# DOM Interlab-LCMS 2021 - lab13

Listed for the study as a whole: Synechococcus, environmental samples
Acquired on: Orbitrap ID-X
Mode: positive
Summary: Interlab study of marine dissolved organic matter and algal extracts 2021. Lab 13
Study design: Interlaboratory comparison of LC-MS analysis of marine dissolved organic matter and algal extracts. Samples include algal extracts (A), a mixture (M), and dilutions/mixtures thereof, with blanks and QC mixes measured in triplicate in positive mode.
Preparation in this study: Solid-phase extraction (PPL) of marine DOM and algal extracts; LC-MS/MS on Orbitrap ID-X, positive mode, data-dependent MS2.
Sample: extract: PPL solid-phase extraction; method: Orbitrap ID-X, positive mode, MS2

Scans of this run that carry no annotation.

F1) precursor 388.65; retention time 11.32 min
strong (>30%): 261.44 307.49 339.55
medium (5-30%): 95.18 121.22 167.27 225.39 243.42 262.45 275.47 289.47 308.50 321.52 388.71

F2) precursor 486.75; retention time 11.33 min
strong (>30%): 107.19 121.22 123.20 173.54 327.48 345.51 359.54 377.57 405.59 409.63 419.62 419.66 437.65 438.65

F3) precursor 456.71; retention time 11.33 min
strong (>30%): 287.45 315.47 329.50 347.53 357.52 361.56 375.55 389.58 407.61 421.64 439.67
medium (5-30%): 173.54 273.42 408.61

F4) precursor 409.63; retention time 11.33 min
strong (>30%): 317.49 359.54 361.56 377.57 409.63
medium (5-30%): 257.41 299.46 327.48 331.52 345.51 349.55 361.52 375.59 393.62

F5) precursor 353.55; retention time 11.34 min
strong (>30%): 219.36 233.31 261.41 265.37 289.43 303.50 321.49 321.52 353.55
medium (5-30%): 83.13 95.18 163.24 233.38 289.47

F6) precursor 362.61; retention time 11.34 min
strong (>30%): 97.20 125.22 203.33
medium (5-30%): 83.17 107.19 135.21 189.30 204.33 271.40 321.49 331.48 331.52 345.57 362.66

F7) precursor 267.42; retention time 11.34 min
strong (>30%): 123.17 161.29 235.37 253.39 267.46
medium (5-30%): 81.15 95.18 107.19 119.20 133.23 147.23 189.31 207.34 235.40

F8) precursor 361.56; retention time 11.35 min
strong (>30%): 125.22 203.33 293.57 361.56 361.69
medium (5-30%): 69.14 81.15 95.18 97.20 121.22 301.48 321.49 329.50 361.65

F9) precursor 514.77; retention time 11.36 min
strong (>30%): 89.15 109.21 133.22 173.54 371.60 433.61 433.65 447.68 465.67 465.71 466.68 497.74 497.86 514.90

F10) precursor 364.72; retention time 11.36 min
strong (>30%): 72.15 333.50 364.72
medium (5-30%): 86.18 95.18 107.19 227.37 255.39 273.42 287.45 301.44 305.48 315.47 347.53

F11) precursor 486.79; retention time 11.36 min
strong (>30%): 109.17 109.21 119.20 173.54 327.48 345.51 359.54 377.57 387.56 405.59 419.62 437.65 438.66 486.90

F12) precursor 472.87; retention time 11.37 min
strong (>30%): 229.37 270.55 472.87
medium (5-30%): 107.19 173.54 271.55 359.50 391.56 423.62 431.63 437.61 437.65 454.67 472.70
